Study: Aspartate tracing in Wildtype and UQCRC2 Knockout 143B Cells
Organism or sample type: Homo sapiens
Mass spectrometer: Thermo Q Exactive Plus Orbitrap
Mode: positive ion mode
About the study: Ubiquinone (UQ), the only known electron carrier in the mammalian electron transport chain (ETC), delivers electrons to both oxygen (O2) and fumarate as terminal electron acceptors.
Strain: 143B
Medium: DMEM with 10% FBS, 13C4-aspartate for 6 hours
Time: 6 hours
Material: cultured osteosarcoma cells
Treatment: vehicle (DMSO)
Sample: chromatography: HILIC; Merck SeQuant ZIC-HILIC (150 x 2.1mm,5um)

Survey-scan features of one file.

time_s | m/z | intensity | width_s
111 | 161.132 | 5.7e4 | 25
111 | 400.244 | 5.3e4 | 12
111 | 189.122 | 5.0e4 | 20
112 | 95.086 | 1.5e5 | 39
112 | 109.101 | 1.4e5 | 58
112 | 272.131 | 1.3e5 | 7
112 | 115.076 | 1.1e5 | 19
112 | 137.096 | 9.6e4 | 23
112 | 131.070 | 6.5e4 | 83
112 | 210.196 | 6.0e4 | 22
112 | 207.095 | 5.9e4 | 10
112 | 193.159 | 5.8e4 | 10
112 | 352.305 | 5.3e4 | 25
114 | 139.112 | 9.1e4 | 52
114 | 366.248 | 7.8e4 | 15
114 | 99.044 | 7.3e4 | 12
114 | 167.107 | 7.2e4 | 38
114 | 217.107 | 6.5e4 | 12
114 | 760.219 | 5.1e4 | 19
115 | 97.065 | 2.1e5 | 23
115 | 422.173 | 1.2e5 | 10
115 | 787.664 | 1.2e5 | 33
115 | 422.274 | 1.0e5 | 12
115 | 324.217 | 7.5e4 | 25
115 | 520.333 | 7.3e4 | 23
115 | 150.091 | 7.1e4 | 58
115 | 177.127 | 6.7e4 | 14
115 | 179.107 | 6.5e4 | 16
115 | 181.122 | 6.3e4 | 23
115 | 253.216 | 5.8e4 | 13
115 | 109.065 | 5.2e4 | 26
116 | 352.233 | 2.7e5 | 13
116 | 434.210 | 1.5e5 | 12
116 | 230.248 | 1.5e5 | 20
116 | 273.091 | 1.3e5 | 17
116 | 476.306 | 1.3e5 | 17
116 | 364.233 | 1.1e5 | 14
116 | 410.275 | 1.1e5 | 12
116 | 274.274 | 1.0e5 | 28
116 | 306.191 | 8.9e4 | 10
116 | 123.117 | 7.7e4 | 36
116 | 272.258 | 6.4e4 | 17
116 | 93.070 | 5.4e4 | 13
116 | 776.642 | 4.4e4 | 13
118 | 352.182 | 2.0e5 | 12
118 | 170.165 | 1.9e5 | 12
118 | 432.280 | 1.8e5 | 15
118 | 169.086 | 1.1e5 | 23
118 | 256.169 | 9.9e4 | 10
118 | 137.107 | 9.8e4 | 16
118 | 240.232 | 8.2e4 | 19
118 | 188.107 | 7.7e4 | 90
118 | 115.123 | 7.3e4 | 35
118 | 249.185 | 5.8e4 | 14
118 | 175.148 | 4.4e4 | 10
119 | 120.081 | 2.4e5 | 12
119 | 287.080 | 1.2e5 | 15
119 | 282.279 | 1.1e5 | 36
119 | 286.165 | 9.6e4 | 7
119 | 81.070 | 8.2e4 | 373
119 | 146.118 | 7.9e4 | 9
119 | 251.185 | 6.1e4 | 52
119 | 212.105 | 5.0e4 | 7
119 | 165.091 | 4.8e4 | 13
121 | 388.254 | 2.8e5 | 13
121 | 129.139 | 1.6e5 | 9
121 | 167.154 | 7.7e4 | 39
121 | 208.169 | 5.9e4 | 9
122 | 309.126 | 2.8e5 | 10
122 | 343.295 | 2.1e5 | 20
122 | 300.289 | 1.1e5 | 32
122 | 198.185 | 1.0e5 | 16
122 | 289.248 | 7.5e4 | 6
122 | 262.237 | 4.4e4 | 9
124 | 344.227 | 2.7e5 | 13
124 | 164.074 | 1.5e5 | 9
124 | 788.672 | 6.9e4 | 29
124 | 212.105 | 6.7e4 | 12
124 | 171.157 | 5.6e4 | 9
125 | 327.201 | 1.3e5 | 12
125 | 429.278 | 5.9e4 | 161
125 | 274.216 | 3.7e4 | 13
127 | 221.170 | 1.5e5 | 23
127 | 212.164 | 1.4e5 | 9
127 | 172.133 | 1.0e5 | 365
127 | 816.701 | 8.9e4 | 33
127 | 246.243 | 8.6e4 | 19
127 | 75.094 | 4.1e4 | 52
128 | 300.201 | 2.2e5 | 9
128 | 202.086 | 2.1e5 | 13
128 | 200.164 | 6.1e4 | 60
128 | 181.059 | 4.5e4 | 84
129 | 460.217 | 1.5e5 | 7
129 | 219.113 | 1.5e5 | 12
129 | 118.123 | 6.7e4 | 122
129 | 453.343 | 6.4e4 | 7
131 | 256.175 | 1.1e5 | 9
131 | 340.259 | 8.8e4 | 10
131 | 287.114 | 7.9e4 | 12
131 | 136.076 | 7.4e4 | 15
131 | 177.112 | 6.6e4 | 67
131 | 137.060 | 6.4e4 | 12
131 | 227.154 | 6.4e4 | 38
131 | 200.128 | 5.5e4 | 12
131 | 192.159 | 4.8e4 | 19
131 | 163.123 | 4.4e4 | 10
132 | 186.112 | 2.5e5 | 10
132 | 202.107 | 2.0e5 | 7
132 | 196.097 | 1.9e5 | 9
132 | 573.238 | 1.6e5 | 4
132 | 174.149 | 1.1e5 | 17
132 | 140.107 | 9.4e4 | 19
132 | 198.149 | 8.4e4 | 10
132 | 182.118 | 4.7e4 | 55
132 | 218.211 | 4.5e4 | 10
132 | 166.097 | 4.2e4 | 10
134 | 126.091 | 8.0e4 | 61
134 | 117.139 | 5.6e4 | 28
134 | 158.118 | 5.5e4 | 16
134 | 184.133 | 5.0e4 | 32
135 | 272.185 | 1.3e5 | 25
135 | 106.087 | 3.9e4 | 16
135 | 217.161 | 3.8e4 | 12
135 | 223.169 | 3.6e4 | 29
137 | 212.087 | 1.4e5 | 20
137 | 267.145 | 1.2e5 | 23
137 | 227.175 | 9.7e4 | 25
137 | 168.102 | 5.1e4 | 170
137 | 222.116 | 4.3e4 | 26
137 | 126.066 | 3.6e4 | 20
137 | 132.066 | 3.5e4 | 13
138 | 209.066 | 1.1e5 | 19
138 | 209.107 | 1.0e5 | 13
138 | 212.105 | 8.4e4 | 31
138 | 231.149 | 6.5e4 | 13
138 | 108.081 | 6.4e4 | 202
138 | 444.404 | 6.1e4 | 44
138 | 225.138 | 5.9e4 | 50
138 | 109.076 | 5.7e4 | 208
138 | 183.095 | 5.5e4 | 87
138 | 215.978 | 5.5e4 | 13
138 | 137.071 | 4.5e4 | 130
138 | 242.175 | 4.4e4 | 10
138 | 187.107 | 3.9e4 | 17
140 | 212.084 | 1.2e5 | 93
140 | 82.014 | 5.8e4 | 36
141 | 225.196 | 6.9e4 | 360
141 | 126.055 | 3.5e4 | 13
141 | 708.510 | 3.3e4 | 7
143 | 165.091 | 4.0e4 | 22
143 | 216.123 | 3.4e4 | 31
144 | 160.076 | 1.3e5 | 17
144 | 194.154 | 6.0e4 | 169
144 | 270.214 | 4.4e4 | 67
144 | 173.156 | 4.0e4 | 20
144 | 302.305 | 3.6e4 | 7
144 | 137.025 | 3.3e4 | 19
146 | 358.233 | 4.8e4 | 51
146 | 308.091 | 3.3e4 | 22
147 | 194.081 | 8.5e4 | 32
147 | 171.157 | 4.9e4 | 20
147 | 104.037 | 3.7e4 | 15
147 | 140.071 | 3.5e4 | 13
148 | 268.139 | 4.9e4 | 82
148 | 267.195 | 4.1e4 | 19
148 | 476.306 | 3.8e4 | 32
148 | 160.097 | 3.6e4 | 26
148 | 92.071 | 3.2e4 | 15
150 | 198.106 | 4.9e4 | 28
150 | 207.017 | 4.7e4 | 15
150 | 161.132 | 4.5e4 | 10
150 | 440.358 | 3.0e4 | 12
153 | 233.194 | 6.4e4 | 80
153 | 168.123 | 5.9e4 | 93
153 | 204.138 | 4.5e4 | 87
153 | 151.086 | 4.4e4 | 103
153 | 115.054 | 3.5e4 | 15
153 | 198.112 | 3.4e4 | 16
154 | 138.091 | 1.2e5 | 42
154 | 352.182 | 1.1e5 | 16
154 | 245.165 | 8.5e4 | 20
154 | 162.058 | 6.9e4 | 31
154 | 237.196 | 6.6e4 | 84
154 | 209.107 | 5.3e4 | 25
154 | 105.954 | 5.0e4 | 20
154 | 251.070 | 4.3e4 | 66
154 | 122.097 | 4.2e4 | 95
154 | 99.092 | 4.2e4 | 39
154 | 850.783 | 3.9e4 | 18
154 | 264.085 | 3.6e4 | 28
154 | 220.169 | 3.4e4 | 13
154 | 214.143 | 3.0e4 | 12
156 | 234.185 | 5.1e4 | 145
156 | 612.181 | 4.2e4 | 92
156 | 134.071 | 3.9e4 | 23
156 | 192.102 | 3.1e4 | 6
156 | 185.128 | 2.9e4 | 6
157 | 152.100 | 5.6e4 | 141
157 | 129.070 | 3.3e4 | 19
157 | 213.112 | 3.2e4 | 20
159 | 182.190 | 1.4e5 | 89
159 | 212.105 | 7.9e4 | 26
159 | 143.081 | 4.0e4 | 7
159 | 214.253 | 3.4e4 | 16
159 | 822.752 | 3.2e4 | 10
160 | 242.284 | 1.2e5 | 61
160 | 212.087 | 1.2e5 | 31
160 | 150.128 | 6.9e4 | 179
160 | 435.166 | 5.9e4 | 23
160 | 147.092 | 3.6e4 | 28
160 | 271.226 | 3.6e4 | 39
160 | 274.216 | 3.0e4 | 6
162 | 327.201 | 4.7e4 | 31
162 | 458.383 | 4.5e4 | 44
162 | 616.461 | 3.1e4 | 12
162 | 332.185 | 2.8e4 | 18
163 | 206.139 | 2.0e5 | 25
163 | 116.053 | 7.7e4 | 225
163 | 509.184 | 5.0e4 | 26
163 | 115.112 | 4.2e4 | 76
163 | 193.143 | 3.1e4 | 23
164 | 161.107 | 5.7e4 | 25
164 | 804.487 | 4.6e4 | 13
164 | 760.461 | 3.7e4 | 119
164 | 140.126 | 3.0e4 | 15
166 | 231.149 | 5.7e4 | 25
166 | 120.056 | 4.4e4 | 10
166 | 242.175 | 4.1e4 | 26
166 | 672.408 | 2.7e4 | 9
167 | 136.062 | 2.0e5 | 38
167 | 181.108 | 4.1e4 | 20
167 | 235.205 | 4.0e4 | 36
167 | 249.185 | 3.9e4 | 45
167 | 132.066 | 3.7e4 | 17
167 | 206.190 | 3.3e4 | 10
169 | 171.141 | 7.0e4 | 146
169 | 708.510 | 4.3e4 | 36
169 | 295.227 | 3.8e4 | 25
169 | 198.112 | 3.6e4 | 20
169 | 151.112 | 3.5e4 | 25
169 | 270.279 | 3.3e4 | 10
170 | 300.092 | 5.5e4 | 19
170 | 206.154 | 5.0e4 | 23
170 | 185.082 | 4.3e4 | 35
170 | 283.122 | 3.5e4 | 19
172 | 340.393 | 6.5e4 | 105
172 | 223.015 | 5.7e4 | 20
173 | 183.075 | 5.7e4 | 16
173 | 118.069 | 4.7e4 | 33
173 | 187.107 | 3.9e4 | 15
173 | 201.123 | 3.8e4 | 12
173 | 517.429 | 3.6e4 | 17
175 | 113.071 | 8.4e4 | 86
176 | 308.279 | 5.5e4 | 74
176 | 198.149 | 3.8e4 | 31
176 | 134.060 | 3.3e4 | 20
178 | 218.175 | 1.6e5 | 23
178 | 221.016 | 1.1e5 | 22
178 | 192.069 | 9.1e4 | 26
178 | 488.394 | 5.4e4 | 132
178 | 686.200 | 4.6e4 | 10
178 | 235.118 | 4.0e4 | 25
178 | 212.118 | 3.2e4 | 7
179 | 144.065 | 1.7e5 | 28
179 | 296.043 | 1.2e5 | 20
179 | 150.058 | 5.2e4 | 23
179 | 151.075 | 4.7e4 | 41
179 | 251.185 | 4.6e4 | 76
179 | 304.175 | 4.4e4 | 73
179 | 214.253 | 3.8e4 | 7
179 | 125.096 | 3.8e4 | 12
180 | 304.300 | 5.9e4 | 74
180 | 75.094 | 4.1e4 | 13
180 | 157.097 | 3.9e4 | 36
180 | 227.127 | 3.7e4 | 20
180 | 135.117 | 2.9e4 | 19
182 | 402.212 | 6.8e4 | 16
182 | 120.048 | 6.0e4 | 22
182 | 99.056 | 5.2e4 | 70
182 | 186.149 | 4.2e4 | 38
182 | 173.155 | 4.1e4 | 48
182 | 716.435 | 3.5e4 | 20
183 | 79.025 | 1.7e5 | 15
183 | 174.055 | 1.2e5 | 26
183 | 79.029 | 1.1e5 | 22
183 | 332.331 | 8.9e4 | 106
183 | 808.582 | 4.4e4 | 13
183 | 270.315 | 4.3e4 | 73
183 | 159.157 | 4.2e4 | 98
185 | 212.105 | 8.2e4 | 36
185 | 207.017 | 3.9e4 | 29
186 | 210.196 | 4.6e4 | 52
186 | 97.040 | 4.3e4 | 29
186 | 393.297 | 4.0e4 | 42
186 | 217.107 | 3.8e4 | 17
186 | 252.144 | 3.6e4 | 28
186 | 308.091 | 3.6e4 | 10
186 | 148.076 | 3.6e4 | 22
186 | 396.331 | 3.3e4 | 52
188 | 256.175 | 4.3e4 | 49
188 | 76.076 | 4.1e4 | 28
188 | 209.107 | 3.3e4 | 12
189 | 324.216 | 6.0e4 | 161
189 | 120.066 | 4.7e4 | 26
189 | 138.055 | 4.4e4 | 84
189 | 90.055 | 3.4e4 | 13
189 | 92.071 | 3.4e4 | 22
189 | 185.201 | 2.4e4 | 13
191 | 456.125 | 6.5e4 | 48
191 | 243.170 | 4.2e4 | 54
191 | 242.175 | 3.8e4 | 64
191 | 213.112 | 3.3e4 | 12
191 | 143.081 | 2.8e4 | 22
192 | 170.092 | 1.0e5 | 20
192 | 168.096 | 8.3e4 | 15
192 | 287.080 | 5.6e4 | 73
192 | 248.185 | 5.4e4 | 87
192 | 121.065 | 5.0e4 | 137
192 | 98.060 | 4.5e4 | 15
192 | 107.086 | 4.3e4 | 45
192 | 125.096 | 3.5e4 | 15
192 | 214.253 | 3.3e4 | 13
192 | 193.095 | 3.1e4 | 13
194 | 263.096 | 1.2e5 | 22
194 | 170.117 | 9.0e4 | 76
194 | 209.154 | 4.7e4 | 93
194 | 198.112 | 3.2e4 | 17
195 | 184.169 | 7.6e4 | 170
195 | 476.306 | 5.4e4 | 71
195 | 161.132 | 5.0e4 | 33
195 | 124.112 | 3.9e4 | 86
195 | 804.487 | 3.9e4 | 36
195 | 141.102 | 3.7e4 | 33
195 | 212.164 | 3.1e4 | 15
196 | 102.055 | 3.7e4 | 12
198 | 183.075 | 5.8e4 | 10
199 | 355.063 | 6.8e4 | 20
199 | 327.201 | 4.6e4 | 52
199 | 165.102 | 4.2e4 | 15
199 | 369.351 | 2.7e4 | 7
201 | 148.097 | 1.9e5 | 25
201 | 185.082 | 5.0e4 | 33
201 | 184.133 | 3.3e4 | 15
201 | 176.093 | 2.9e4 | 17
202 | 227.154 | 6.6e4 | 70
202 | 147.092 | 5.2e4 | 57
202 | 137.107 | 5.1e4 | 47
202 | 244.154 | 4.9e4 | 36
202 | 290.074 | 4.9e4 | 12
202 | 99.092 | 4.2e4 | 25
202 | 470.420 | 4.2e4 | 22
202 | 708.510 | 4.1e4 | 19
202 | 117.091 | 3.7e4 | 12
202 | 187.107 | 3.5e4 | 16
202 | 223.096 | 3.4e4 | 31
202 | 452.279 | 3.4e4 | 26
202 | 151.112 | 2.9e4 | 20
204 | 188.092 | 2.6e5 | 31
204 | 148.043 | 2.5e5 | 22
204 | 164.107 | 6.9e4 | 44
204 | 148.133 | 3.2e4 | 25
204 | 848.513 | 3.0e4 | 13
205 | 147.076 | 6.7e4 | 39
205 | 109.065 | 4.4e4 | 36
205 | 304.190 | 4.2e4 | 64
207 | 171.156 | 6.0e4 | 39
207 | 364.226 | 2.8e4 | 16
208 | 358.233 | 4.0e4 | 39
208 | 686.200 | 3.9e4 | 12
208 | 123.117 | 2.9e4 | 26
210 | 225.138 | 4.2e4 | 45
210 | 308.091 | 3.8e4 | 15
210 | 223.169 | 3.8e4 | 58
210 | 132.065 | 3.4e4 | 33
210 | 222.116 | 3.4e4 | 13
210 | 210.028 | 2.6e4 | 7
211 | 245.164 | 8.4e4 | 31
211 | 435.166 | 8.0e4 | 20
211 | 209.107 | 6.4e4 | 23
211 | 198.106 | 5.0e4 | 22
211 | 284.294 | 4.7e4 | 145
211 | 105.954 | 4.0e4 | 17
212 | 87.100 | 5.4e4 | 41
212 | 176.037 | 4.1e4 | 17
212 | 295.226 | 4.0e4 | 57
212 | 87.056 | 3.7e4 | 13
212 | 543.339 | 3.6e4 | 20
212 | 135.117 | 3.5e4 | 20
212 | 118.069 | 3.2e4 | 26
214 | 106.086 | 2.3e5 | 19
214 | 141.983 | 4.0e4 | 12
214 | 206.154 | 3.5e4 | 10
214 | 235.205 | 3.4e4 | 16
214 | 405.199 | 3.0e4 | 9
215 | 274.216 | 4.4e4 | 35
215 | 271.226 | 3.3e4 | 19
215 | 143.081 | 3.3e4 | 22
215 | 440.357 | 3.3e4 | 31
215 | 517.428 | 3.2e4 | 26
217 | 365.207 | 1.3e5 | 338
